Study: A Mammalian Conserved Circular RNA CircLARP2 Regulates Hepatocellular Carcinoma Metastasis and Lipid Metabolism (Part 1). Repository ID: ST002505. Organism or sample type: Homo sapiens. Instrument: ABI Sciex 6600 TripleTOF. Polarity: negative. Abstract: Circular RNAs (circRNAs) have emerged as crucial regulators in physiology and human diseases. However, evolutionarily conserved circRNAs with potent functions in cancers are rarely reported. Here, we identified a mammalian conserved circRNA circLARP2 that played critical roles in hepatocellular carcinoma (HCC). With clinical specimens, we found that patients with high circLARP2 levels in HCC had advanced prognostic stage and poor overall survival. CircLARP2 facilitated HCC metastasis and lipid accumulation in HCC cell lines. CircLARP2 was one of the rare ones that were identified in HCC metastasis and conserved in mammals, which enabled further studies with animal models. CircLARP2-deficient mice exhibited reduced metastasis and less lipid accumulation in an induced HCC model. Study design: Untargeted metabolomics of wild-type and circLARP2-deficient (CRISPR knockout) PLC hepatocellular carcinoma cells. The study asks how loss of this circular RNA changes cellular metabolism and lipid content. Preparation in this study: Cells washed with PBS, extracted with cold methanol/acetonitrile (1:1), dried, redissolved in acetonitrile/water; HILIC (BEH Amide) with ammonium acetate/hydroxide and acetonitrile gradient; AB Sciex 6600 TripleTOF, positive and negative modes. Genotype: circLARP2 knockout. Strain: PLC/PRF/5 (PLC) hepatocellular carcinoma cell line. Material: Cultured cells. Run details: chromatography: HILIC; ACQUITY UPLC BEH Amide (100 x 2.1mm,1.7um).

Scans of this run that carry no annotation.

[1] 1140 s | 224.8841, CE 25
- high [over 50%]: 89.0235; 157.0116
- mid [15 to 50%]: 123.9016; 141.9122; 156.8956; 157.0870
- low [up to 15%]: 112.9850; 157.0502; 163.8873; 167.0321

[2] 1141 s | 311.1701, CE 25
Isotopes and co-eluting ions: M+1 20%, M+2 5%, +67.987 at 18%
- high [over 50%]: 174.9560; 311.1699
- low [up to 15%]: 146.9612

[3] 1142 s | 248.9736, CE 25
- high [over 50%]: 112.9850; 248.9741

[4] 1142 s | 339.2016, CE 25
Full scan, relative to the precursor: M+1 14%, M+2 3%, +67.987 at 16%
- high [over 50%]: 339.2012
- low [up to 15%]: 112.9845; 203.9363; 216.0085; 271.2297

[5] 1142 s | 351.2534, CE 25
- high [over 50%]: 283.2650
- mid [15 to 50%]: 146.9654; 146.9827; 236.1058; 351.2530
- low [up to 15%]: 102.9558; 157.0106; 221.1554; 293.1771; 332.9992

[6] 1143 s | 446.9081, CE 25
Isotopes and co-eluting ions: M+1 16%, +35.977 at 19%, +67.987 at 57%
- high [over 50%]: 174.9559
- mid [15 to 50%]: 242.9436; 311.1697
- low [up to 15%]: 96.8678; 158.9771; 196.2506; 261.9822

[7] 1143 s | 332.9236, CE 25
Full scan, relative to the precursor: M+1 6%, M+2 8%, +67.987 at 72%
- high [over 50%]: 112.9850
- mid [15 to 50%]: 265.1487
- low [up to 15%]: 94.9246; 174.9544; 180.9728; 215.2127; 265.1765

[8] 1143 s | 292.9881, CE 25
- high [over 50%]: 157.0115; 221.1552; 236.1059
- mid [15 to 50%]: 89.0237; 220.1476
- low [up to 15%]: 112.9846; 156.8958; 222.8051; 224.9902; 270.0451

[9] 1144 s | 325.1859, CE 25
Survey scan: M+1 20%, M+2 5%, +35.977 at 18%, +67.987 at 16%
- high [over 50%]: 325.1857
- low [up to 15%]: 102.9561; 104.9535; 121.9434; 144.9039; 189.0078; 265.1475

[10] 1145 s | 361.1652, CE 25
- high [over 50%]: 157.0116; 236.1062
- mid [15 to 50%]: 89.0233; 214.9838; 221.1548; 293.1776; 361.1661
- low [up to 15%]: 112.9850; 164.9268; 301.9104

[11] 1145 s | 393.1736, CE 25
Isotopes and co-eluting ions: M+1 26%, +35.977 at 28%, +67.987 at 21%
- high [over 50%]: 325.1858
- mid [15 to 50%]: 189.0083; 301.9480
- low [up to 15%]: 104.9530; 188.8939; 363.7741

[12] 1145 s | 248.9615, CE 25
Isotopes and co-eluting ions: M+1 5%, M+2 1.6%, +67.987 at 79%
- high [over 50%]: 112.9849

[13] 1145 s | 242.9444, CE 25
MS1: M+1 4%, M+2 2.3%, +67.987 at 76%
- high [over 50%]: 174.9560
- mid [15 to 50%]: 146.9608

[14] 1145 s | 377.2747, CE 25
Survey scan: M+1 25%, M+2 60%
- high [over 50%]: 104.9531
- mid [15 to 50%]: 112.9849; 215.2760
- low [up to 15%]: 96.0438; 169.8689; 172.9409; 301.9037

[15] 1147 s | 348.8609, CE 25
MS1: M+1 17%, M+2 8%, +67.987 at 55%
- high [over 50%]: 281.2512
- mid [15 to 50%]: 89.9610

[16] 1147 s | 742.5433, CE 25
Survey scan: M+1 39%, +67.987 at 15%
- high [over 50%]: 281.2488
- mid [15 to 50%]: 162.9439; 209.1222; 276.9839; 288.2654; 483.4249; 514.4559

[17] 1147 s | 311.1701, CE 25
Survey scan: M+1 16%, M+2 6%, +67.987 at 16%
- high [over 50%]: 311.1697
- mid [15 to 50%]: 174.9559
- low [up to 15%]: 146.9609; 242.9438

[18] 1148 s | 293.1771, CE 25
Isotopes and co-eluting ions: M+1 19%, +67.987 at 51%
- high [over 50%]: 89.0235; 157.0116; 221.1550; 236.1059; 293.1788
- low [up to 15%]: 112.9851; 156.8952; 220.1473

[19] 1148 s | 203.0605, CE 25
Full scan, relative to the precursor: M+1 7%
- high [over 50%]: 161.0131
- mid [15 to 50%]: 114.9378; 160.8924; 203.0612
- low [up to 15%]: 115.9197; 116.9390; 118.9658; 156.9994; 158.8934; 161.8949

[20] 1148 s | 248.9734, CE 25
- high [over 50%]: 112.9849; 248.9740

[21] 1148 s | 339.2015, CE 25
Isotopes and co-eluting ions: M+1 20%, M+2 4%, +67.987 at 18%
- high [over 50%]: 339.2011
- low [up to 15%]: 85.8877; 102.9560; 112.9847; 125.0973; 126.9042; 203.9372; 215.1717

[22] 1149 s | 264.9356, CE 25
- high [over 50%]: 112.9849
- low [up to 15%]: 96.9591; 216.9931

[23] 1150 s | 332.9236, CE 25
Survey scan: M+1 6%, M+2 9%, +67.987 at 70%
- high [over 50%]: 112.9849
- mid [15 to 50%]: 265.1493
- low [up to 15%]: 180.9724; 196.8864; 215.8172

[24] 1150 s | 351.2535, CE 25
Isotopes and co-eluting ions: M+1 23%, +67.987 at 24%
- high [over 50%]: 283.2654
- mid [15 to 50%]: 146.9825; 351.2542
- low [up to 15%]: 102.9558; 146.9653; 181.1597; 221.1544; 236.1061; 293.1785; 307.0222

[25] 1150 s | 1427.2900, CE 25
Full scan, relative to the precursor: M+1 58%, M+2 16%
- high [over 50%]: 120.8924; 413.0744; 480.1700; 1372.4843

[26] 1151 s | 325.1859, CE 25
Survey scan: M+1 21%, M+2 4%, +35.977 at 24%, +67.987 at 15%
- high [over 50%]: 325.1856
- low [up to 15%]: 104.9530; 112.9851; 121.9434; 189.0076; 265.1496; 301.9089

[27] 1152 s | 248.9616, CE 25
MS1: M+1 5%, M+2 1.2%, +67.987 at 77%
- high [over 50%]: 112.9850

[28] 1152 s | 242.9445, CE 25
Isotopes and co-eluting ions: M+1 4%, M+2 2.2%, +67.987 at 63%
- high [over 50%]: 174.9559
- mid [15 to 50%]: 146.9608

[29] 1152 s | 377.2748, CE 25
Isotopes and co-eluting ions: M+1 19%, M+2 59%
- high [over 50%]: 104.9531
- mid [15 to 50%]: 112.9853
- low [up to 15%]: 157.0115; 158.9751; 163.1630; 172.9413; 240.9318; 309.8155

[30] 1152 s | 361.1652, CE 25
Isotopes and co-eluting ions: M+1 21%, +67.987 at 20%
- high [over 50%]: 157.0115; 221.1553; 236.1064; 293.1760
- mid [15 to 50%]: 89.0238; 214.9146
- low [up to 15%]: 112.9851; 166.9239; 361.1664

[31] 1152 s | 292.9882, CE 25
- high [over 50%]: 221.1555; 236.1061
- mid [15 to 50%]: 89.0236; 157.0118; 220.1468
- low [up to 15%]: 92.9274; 112.9848; 156.8947

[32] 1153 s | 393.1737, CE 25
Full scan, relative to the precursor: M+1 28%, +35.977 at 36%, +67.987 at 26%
- high [over 50%]: 325.1855
- mid [15 to 50%]: 104.9530
- low [up to 15%]: 102.9559; 144.9036; 189.0083; 215.0097; 215.0761

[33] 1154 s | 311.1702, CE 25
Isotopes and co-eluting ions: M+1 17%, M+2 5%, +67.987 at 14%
- high [over 50%]: 311.1699
- mid [15 to 50%]: 174.9560
- low [up to 15%]: 92.9271; 146.9605; 216.1682

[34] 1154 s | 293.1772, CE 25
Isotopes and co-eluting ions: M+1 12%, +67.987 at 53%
- high [over 50%]: 157.0117; 221.1550; 236.1060; 293.1795
- mid [15 to 50%]: 89.0236; 156.8952; 220.1473
- low [up to 15%]: 112.9851; 138.8556; 253.1966

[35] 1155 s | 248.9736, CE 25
- high [over 50%]: 112.9850; 248.9741

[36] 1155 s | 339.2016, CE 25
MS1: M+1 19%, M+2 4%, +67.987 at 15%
- high [over 50%]: 339.2012
- low [up to 15%]: 102.9558; 112.9849; 119.9462; 158.9270; 203.9371; 215.2556; 259.2450

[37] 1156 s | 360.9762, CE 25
- high [over 50%]: 157.0114; 236.1060; 293.1768
- mid [15 to 50%]: 89.0236; 112.9849; 221.1556
- low [up to 15%]: 115.0183; 156.8956; 173.0056; 251.0919

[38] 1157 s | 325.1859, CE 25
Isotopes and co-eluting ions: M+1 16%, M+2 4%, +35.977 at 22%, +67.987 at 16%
- high [over 50%]: 325.1856
- low [up to 15%]: 102.9561; 104.9532; 112.9848; 119.9464; 121.9430; 144.9035; 189.0082; 265.1481; 271.9869

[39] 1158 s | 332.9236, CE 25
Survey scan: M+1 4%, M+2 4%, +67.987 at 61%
- high [over 50%]: 112.9849
- mid [15 to 50%]: 265.1490
- low [up to 15%]: 98.9023; 129.0551; 146.9661; 146.9824; 180.9735; 309.7914

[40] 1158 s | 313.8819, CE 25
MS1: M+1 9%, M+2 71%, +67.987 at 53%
- high [over 50%]: 119.9465
- low [up to 15%]: 82.0233; 92.9268; 177.9051; 201.9950; 245.9852; 297.0015; 301.9424

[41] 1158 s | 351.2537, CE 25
- high [over 50%]: 146.9657; 146.9823; 283.2650; 351.2520
- mid [15 to 50%]: 102.9564; 157.0112; 213.9361; 221.1561; 236.1066; 293.1786

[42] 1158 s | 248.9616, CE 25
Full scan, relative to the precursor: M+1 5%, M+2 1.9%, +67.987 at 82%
- high [over 50%]: 112.9850

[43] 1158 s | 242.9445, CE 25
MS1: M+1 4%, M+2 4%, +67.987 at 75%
- high [over 50%]: 174.9559
- mid [15 to 50%]: 146.9609
- low [up to 15%]: 122.8939

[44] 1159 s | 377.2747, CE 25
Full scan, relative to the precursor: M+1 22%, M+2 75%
- high [over 50%]: 104.9534
- mid [15 to 50%]: 112.9851; 214.8990
- low [up to 15%]: 114.9231; 157.0106; 172.9413; 240.9291; 297.2405; 301.9445; 341.1078

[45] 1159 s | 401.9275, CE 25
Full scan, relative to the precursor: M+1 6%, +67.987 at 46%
- high [over 50%]: 129.9752
- low [up to 15%]: 112.9850; 127.0745; 170.1067; 197.9621; 390.6619

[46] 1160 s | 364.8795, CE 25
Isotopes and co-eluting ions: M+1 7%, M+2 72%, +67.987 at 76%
- high [over 50%]: 92.9272; 102.9559
- mid [15 to 50%]: 160.9159; 170.9449; 214.9108; 228.9039; 297.1555
- low [up to 15%]: 84.9672; 112.9846

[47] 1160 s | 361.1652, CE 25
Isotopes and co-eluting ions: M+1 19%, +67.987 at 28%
- high [over 50%]: 157.0114; 236.1064; 293.1773
- mid [15 to 50%]: 89.0238; 221.1557; 361.1645
- low [up to 15%]: 112.9851; 156.8960; 224.9973; 301.9038

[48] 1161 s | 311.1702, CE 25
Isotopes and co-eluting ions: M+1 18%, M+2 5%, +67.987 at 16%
- high [over 50%]: 311.1698
- mid [15 to 50%]: 174.9559
- low [up to 15%]: 92.9270; 146.9605; 242.9440

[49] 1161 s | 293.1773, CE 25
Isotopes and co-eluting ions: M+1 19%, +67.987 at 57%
- high [over 50%]: 89.0236; 157.0115; 221.1550; 236.1062; 293.1790
- mid [15 to 50%]: 220.1476
- low [up to 15%]: 92.9272; 156.8956; 214.0605; 214.0813

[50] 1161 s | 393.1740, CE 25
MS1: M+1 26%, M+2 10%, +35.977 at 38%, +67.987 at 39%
- high [over 50%]: 325.1855
- mid [15 to 50%]: 104.9533; 189.0077
- low [up to 15%]: 102.9561; 118.1311; 132.1712; 188.8959

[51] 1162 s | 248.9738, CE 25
- high [over 50%]: 112.9849; 248.9740

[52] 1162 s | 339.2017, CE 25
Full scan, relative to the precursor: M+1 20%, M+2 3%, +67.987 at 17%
- high [over 50%]: 339.2012
- low [up to 15%]: 102.9564; 104.9528; 112.9850; 119.9458; 203.9371; 271.2289

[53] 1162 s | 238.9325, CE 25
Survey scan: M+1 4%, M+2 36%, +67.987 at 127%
- high [over 50%]: 102.9561
- low [up to 15%]: 112.9849

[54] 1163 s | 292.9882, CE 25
- high [over 50%]: 89.0236; 221.1549; 236.1059
- mid [15 to 50%]: 157.0116; 220.1473
- low [up to 15%]: 92.9272; 96.9217; 112.9849; 156.8952; 208.0661

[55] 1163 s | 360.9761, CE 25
- high [over 50%]: 157.0116; 236.1057; 293.1778
- mid [15 to 50%]: 89.0238; 164.9274; 214.1234; 214.1460; 221.1563
- low [up to 15%]: 112.9848; 156.8951

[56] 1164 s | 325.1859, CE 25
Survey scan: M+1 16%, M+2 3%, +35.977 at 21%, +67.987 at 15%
- high [over 50%]: 325.1857
- low [up to 15%]: 102.9556; 104.9530; 112.9847; 119.9461; 121.9432; 129.9758; 189.0080; 198.8297; 265.1491

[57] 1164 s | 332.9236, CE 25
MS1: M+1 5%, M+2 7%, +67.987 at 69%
- high [over 50%]: 112.9849
- mid [15 to 50%]: 265.1486
- low [up to 15%]: 85.8763; 94.9243; 154.8981; 180.9726; 301.9462

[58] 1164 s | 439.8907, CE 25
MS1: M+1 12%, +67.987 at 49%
- high [over 50%]: 235.9275
- mid [15 to 50%]: 112.9846; 119.9466
- low [up to 15%]: 144.0674; 146.1548; 224.9415; 345.3620; 370.4087

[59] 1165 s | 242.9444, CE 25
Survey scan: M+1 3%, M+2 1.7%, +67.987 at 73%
- high [over 50%]: 174.9560
- mid [15 to 50%]: 146.9609
- low [up to 15%]: 122.8938

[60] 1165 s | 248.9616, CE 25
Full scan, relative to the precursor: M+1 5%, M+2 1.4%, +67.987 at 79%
- high [over 50%]: 112.9850

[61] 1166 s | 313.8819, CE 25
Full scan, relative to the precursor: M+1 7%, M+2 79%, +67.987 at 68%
- high [over 50%]: 119.9464
- low [up to 15%]: 86.0993; 92.9271; 129.9753

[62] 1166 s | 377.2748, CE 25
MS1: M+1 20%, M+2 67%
- high [over 50%]: 104.9533
- mid [15 to 50%]: 102.9561; 112.9851
- low [up to 15%]: 89.0231; 92.9276; 157.0120; 172.9411; 198.8888; 240.9306

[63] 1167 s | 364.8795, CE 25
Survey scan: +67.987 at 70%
- high [over 50%]: 92.9273; 102.9562
- mid [15 to 50%]: 160.9150; 228.9031; 297.1537
- low [up to 15%]: 170.9443; 216.7965; 258.9887; 303.9024; 358.1276

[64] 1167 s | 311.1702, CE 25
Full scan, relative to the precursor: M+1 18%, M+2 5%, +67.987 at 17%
- high [over 50%]: 311.1697
- mid [15 to 50%]: 174.9559
- low [up to 15%]: 92.9268; 146.9609; 216.1798; 242.9423

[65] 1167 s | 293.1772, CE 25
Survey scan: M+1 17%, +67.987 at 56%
- high [over 50%]: 89.0237; 157.0115; 221.1553; 236.1059; 293.1791
- mid [15 to 50%]: 220.1473
- low [up to 15%]: 92.9273; 112.9852; 156.8955; 214.9046

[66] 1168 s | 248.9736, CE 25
- high [over 50%]: 112.9850; 248.9741

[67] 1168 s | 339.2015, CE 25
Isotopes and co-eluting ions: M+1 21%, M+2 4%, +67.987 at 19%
- high [over 50%]: 339.2013
- low [up to 15%]: 102.9560; 112.9841; 114.0018; 119.9463; 129.9743; 159.9464; 203.9370; 214.0890; 289.8540

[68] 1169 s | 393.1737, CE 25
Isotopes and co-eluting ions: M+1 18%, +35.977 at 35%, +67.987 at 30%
- high [over 50%]: 325.1855
- mid [15 to 50%]: 104.9534; 189.0085; 213.7872
- low [up to 15%]: 92.9271; 102.9565; 112.9841; 119.9468; 301.9058; 315.0246

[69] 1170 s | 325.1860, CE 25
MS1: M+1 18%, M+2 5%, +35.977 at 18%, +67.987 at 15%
- high [over 50%]: 325.1857
- low [up to 15%]: 100.9134; 102.9562; 104.9530; 112.9852; 119.9462; 121.9435; 129.9752; 189.0076; 265.1477

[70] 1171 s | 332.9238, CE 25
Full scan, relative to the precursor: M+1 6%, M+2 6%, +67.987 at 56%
- high [over 50%]: 112.9850
- mid [15 to 50%]: 265.1505
- low [up to 15%]: 94.9245; 180.9730; 196.9633; 198.9492; 214.0330

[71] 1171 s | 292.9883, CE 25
- high [over 50%]: 157.0114; 221.1554; 236.1059
- mid [15 to 50%]: 89.0235; 156.8954; 220.1480
- low [up to 15%]: 92.9274; 112.9851; 236.1315

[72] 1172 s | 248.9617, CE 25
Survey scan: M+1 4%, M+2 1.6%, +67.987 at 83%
- high [over 50%]: 112.9850

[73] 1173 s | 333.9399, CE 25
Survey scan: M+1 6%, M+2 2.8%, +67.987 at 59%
- high [over 50%]: 129.9752
- low [up to 15%]: 112.9851; 197.9633; 215.9984

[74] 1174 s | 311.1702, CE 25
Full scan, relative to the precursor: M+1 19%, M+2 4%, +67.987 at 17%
- high [over 50%]: 311.1698
- mid [15 to 50%]: 174.9560
- low [up to 15%]: 92.9272; 146.9606; 216.1915; 242.9433

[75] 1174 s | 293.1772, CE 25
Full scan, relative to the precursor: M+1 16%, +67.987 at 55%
- high [over 50%]: 221.1555; 236.1060; 293.1796
- mid [15 to 50%]: 89.0234; 157.0117
- low [up to 15%]: 92.9275; 112.9848; 156.8951; 215.1518; 220.1475

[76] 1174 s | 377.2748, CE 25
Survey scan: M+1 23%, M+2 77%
- high [over 50%]: 104.9532
- mid [15 to 50%]: 112.9852
- low [up to 15%]: 102.9559; 172.9409; 240.9306; 301.9075; 331.2918

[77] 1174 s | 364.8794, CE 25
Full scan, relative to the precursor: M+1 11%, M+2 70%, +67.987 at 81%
- high [over 50%]: 92.9272; 102.9561
- mid [15 to 50%]: 170.9440; 228.9036; 297.1540
- low [up to 15%]: 77.0602; 132.0247; 160.9150; 203.9722; 214.8999

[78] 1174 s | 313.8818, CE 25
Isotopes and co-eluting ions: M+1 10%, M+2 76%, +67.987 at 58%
- high [over 50%]: 119.9464
- low [up to 15%]: 92.9271; 134.0457; 201.9942; 213.9498; 245.9827

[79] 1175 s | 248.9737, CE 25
- high [over 50%]: 112.9849; 248.9740

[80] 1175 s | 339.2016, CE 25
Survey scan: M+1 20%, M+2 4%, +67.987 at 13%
- high [over 50%]: 339.2013
- low [up to 15%]: 78.9452; 102.9559; 112.9847; 119.9463; 126.9048; 159.9464; 203.9367; 301.9047

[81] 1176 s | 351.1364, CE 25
- high [over 50%]: 146.9666; 146.9824; 283.2652; 351.1379
- mid [15 to 50%]: 102.9561; 157.0119; 221.1558; 236.1055; 293.1774; 333.0016

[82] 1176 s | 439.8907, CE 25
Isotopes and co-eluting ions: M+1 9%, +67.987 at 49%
- high [over 50%]: 235.9269
- mid [15 to 50%]: 112.9851; 119.9459
- low [up to 15%]: 127.1498; 248.9426

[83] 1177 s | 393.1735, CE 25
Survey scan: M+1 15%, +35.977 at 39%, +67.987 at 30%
- high [over 50%]: 325.1855
- mid [15 to 50%]: 104.9526; 215.8329
- low [up to 15%]: 102.9567; 112.9855; 120.0397; 129.9753; 144.9042; 188.8938; 189.0087

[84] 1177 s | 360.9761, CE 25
- high [over 50%]: 157.0115; 221.1555; 236.1057; 293.1768
- mid [15 to 50%]: 89.0234; 112.9848
- low [up to 15%]: 92.9262; 156.8949; 224.9974; 259.7708

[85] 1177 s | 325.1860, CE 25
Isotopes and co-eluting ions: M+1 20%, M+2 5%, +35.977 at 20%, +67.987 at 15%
- high [over 50%]: 325.1858
- low [up to 15%]: 102.9560; 104.9533; 112.9847; 119.9462; 121.9432; 129.9749; 144.9037; 189.0085; 265.1486

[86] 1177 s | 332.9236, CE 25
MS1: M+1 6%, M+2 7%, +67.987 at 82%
- high [over 50%]: 112.9849
- mid [15 to 50%]: 265.1495
- low [up to 15%]: 94.9244; 180.9736; 266.0297

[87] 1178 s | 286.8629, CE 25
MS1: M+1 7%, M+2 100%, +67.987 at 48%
- high [over 50%]: 92.9273
- low [up to 15%]: 102.9563; 150.8861; 215.0149; 218.9838; 226.9240; 264.0822

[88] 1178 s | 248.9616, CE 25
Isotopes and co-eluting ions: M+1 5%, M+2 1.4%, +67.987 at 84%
- high [over 50%]: 112.9850

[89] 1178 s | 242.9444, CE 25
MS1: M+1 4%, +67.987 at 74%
- high [over 50%]: 174.9560
- mid [15 to 50%]: 146.9608
- low [up to 15%]: 92.9275; 122.8938

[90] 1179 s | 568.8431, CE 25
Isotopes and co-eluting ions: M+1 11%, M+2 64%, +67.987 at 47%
- high [over 50%]: 102.9562; 228.9036
- mid [15 to 50%]: 76.9395; 94.0316; 101.0549; 112.9849; 128.8884; 173.1843; 247.1069; 354.2327

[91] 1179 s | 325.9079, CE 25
- high [over 50%]: 121.9436
- mid [15 to 50%]: 129.9756
- low [up to 15%]: 129.1703; 164.9338; 217.8516

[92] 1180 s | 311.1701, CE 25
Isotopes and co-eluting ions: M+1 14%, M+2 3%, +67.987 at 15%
- high [over 50%]: 311.1698
- mid [15 to 50%]: 174.9560
- low [up to 15%]: 92.9272; 102.9563; 146.9607; 216.1846

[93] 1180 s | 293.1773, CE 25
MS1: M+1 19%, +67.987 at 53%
- high [over 50%]: 89.0236; 157.0114; 221.1552; 236.1062; 293.1792
- mid [15 to 50%]: 220.1469
- low [up to 15%]: 92.9273; 156.8955; 208.0659; 216.0020

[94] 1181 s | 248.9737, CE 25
- high [over 50%]: 112.9850; 248.9741

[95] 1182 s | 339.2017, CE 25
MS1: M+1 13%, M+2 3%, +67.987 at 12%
- high [over 50%]: 339.2010
- low [up to 15%]: 92.9273; 94.9240; 102.9558; 112.9846; 119.9462; 126.9043; 203.9371; 241.8106; 247.8889

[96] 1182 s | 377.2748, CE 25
- high [over 50%]: 104.9531
- mid [15 to 50%]: 112.9851; 172.9407
- low [up to 15%]: 84.9534; 102.9563; 149.0829; 157.0128; 240.9302

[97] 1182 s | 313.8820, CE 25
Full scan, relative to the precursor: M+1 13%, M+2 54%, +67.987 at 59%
- high [over 50%]: 119.9463
- low [up to 15%]: 92.9274; 108.4893; 201.9942

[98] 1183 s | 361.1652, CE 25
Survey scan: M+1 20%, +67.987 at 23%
- high [over 50%]: 157.0115; 221.1543; 236.1062; 293.1779
- mid [15 to 50%]: 89.0235; 214.9285; 361.1631
- low [up to 15%]: 112.9847; 220.1470; 262.9840

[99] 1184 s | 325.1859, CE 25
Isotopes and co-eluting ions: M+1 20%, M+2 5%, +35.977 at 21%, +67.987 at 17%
- high [over 50%]: 325.1856
- low [up to 15%]: 102.9558; 104.9531; 112.9849; 119.9462; 121.9435; 129.9756; 189.0078; 250.9715; 265.1484

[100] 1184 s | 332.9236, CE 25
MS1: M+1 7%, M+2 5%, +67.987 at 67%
- high [over 50%]: 112.9850
- mid [15 to 50%]: 265.1486
- low [up to 15%]: 94.9241; 95.0079; 98.0340; 118.0318; 138.8748; 180.9731; 216.2308

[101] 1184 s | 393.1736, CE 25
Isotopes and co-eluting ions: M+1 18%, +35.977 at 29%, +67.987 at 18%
- high [over 50%]: 325.1859
- mid [15 to 50%]: 104.9534
- low [up to 15%]: 102.9561; 112.9852; 119.9468; 144.9040; 177.9548; 189.0086; 191.7696; 217.8782

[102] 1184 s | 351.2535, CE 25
- high [over 50%]: 146.9828; 283.2653
- mid [15 to 50%]: 146.9657; 157.0117; 215.8380; 236.1063; 293.1784; 333.0045; 351.2534
- low [up to 15%]: 221.1558

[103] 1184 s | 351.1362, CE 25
- high [over 50%]: 146.9826; 283.2653; 351.1363
- mid [15 to 50%]: 102.9561; 146.9655; 221.1560; 236.1068; 293.1795; 307.0241; 333.0039

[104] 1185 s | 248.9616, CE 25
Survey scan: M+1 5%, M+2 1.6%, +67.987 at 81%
- high [over 50%]: 112.9850

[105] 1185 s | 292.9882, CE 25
- high [over 50%]: 221.1550; 236.1064
- mid [15 to 50%]: 89.0236; 157.0116; 220.1474
- low [up to 15%]: 92.9275; 112.9851; 156.8947

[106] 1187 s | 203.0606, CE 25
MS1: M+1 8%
- high [over 50%]: 160.8925; 161.0127
- mid [15 to 50%]: 114.9382; 203.0603
- low [up to 15%]: 99.9254; 115.9201; 116.9280; 145.0506; 156.9995; 161.8934

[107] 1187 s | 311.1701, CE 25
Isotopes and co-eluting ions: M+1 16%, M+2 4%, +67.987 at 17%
- high [over 50%]: 311.1698
- mid [15 to 50%]: 174.9560
- low [up to 15%]: 92.9273; 102.9559; 146.9606; 216.1851

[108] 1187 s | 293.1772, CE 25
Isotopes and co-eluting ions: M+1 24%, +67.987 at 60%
- high [over 50%]: 221.1550; 236.1057; 293.1791
- mid [15 to 50%]: 89.0236; 157.0115; 220.1478
- low [up to 15%]: 92.9275; 156.8958; 208.0657; 215.2313

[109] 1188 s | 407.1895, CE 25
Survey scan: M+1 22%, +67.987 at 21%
- high [over 50%]: 339.2014
- mid [15 to 50%]: 119.9464; 215.1038
- low [up to 15%]: 105.9635; 112.9853; 367.2166; 372.6756

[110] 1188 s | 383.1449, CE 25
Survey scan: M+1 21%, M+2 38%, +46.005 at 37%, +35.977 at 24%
- high [over 50%]: 325.1847
- mid [15 to 50%]: 119.9464; 383.1414
- low [up to 15%]: 92.9271; 94.9244; 102.9565; 121.9435; 178.8646; 219.1514; 245.0191

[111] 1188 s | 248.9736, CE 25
- high [over 50%]: 112.9850; 248.9741

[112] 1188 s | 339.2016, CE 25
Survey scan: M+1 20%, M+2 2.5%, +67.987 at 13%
- high [over 50%]: 339.2013
- low [up to 15%]: 92.9272; 102.9559; 112.9849; 119.9461; 135.0820; 158.9292; 203.9365; 272.8970

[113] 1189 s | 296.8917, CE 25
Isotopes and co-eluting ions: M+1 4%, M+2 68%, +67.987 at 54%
- high [over 50%]: 92.9273
- mid [15 to 50%]: 102.9562
- low [up to 15%]: 112.9848; 160.9153; 170.9444

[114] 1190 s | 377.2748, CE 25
- high [over 50%]: 104.9534
- mid [15 to 50%]: 112.9853; 214.9170
- low [up to 15%]: 212.1505; 240.9306; 301.9043

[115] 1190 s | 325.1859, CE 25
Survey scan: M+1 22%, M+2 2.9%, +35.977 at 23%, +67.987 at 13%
- high [over 50%]: 325.1858
- low [up to 15%]: 102.9559; 104.9534; 112.9848; 119.9466; 121.9434; 129.9759; 189.0084; 263.0779; 265.1458

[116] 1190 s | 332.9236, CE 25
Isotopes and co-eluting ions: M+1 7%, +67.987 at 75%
- high [over 50%]: 112.9850
- mid [15 to 50%]: 265.1479
- low [up to 15%]: 180.9729; 196.9603; 207.8241; 214.9263; 295.0417

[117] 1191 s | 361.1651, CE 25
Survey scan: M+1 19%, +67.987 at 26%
- high [over 50%]: 157.0115; 236.1060; 293.1781
- mid [15 to 50%]: 89.0239; 112.9852; 221.1555
- low [up to 15%]: 216.1331; 257.2988; 361.1628

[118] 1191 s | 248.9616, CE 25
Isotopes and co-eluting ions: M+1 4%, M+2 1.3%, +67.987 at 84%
- high [over 50%]: 112.9849
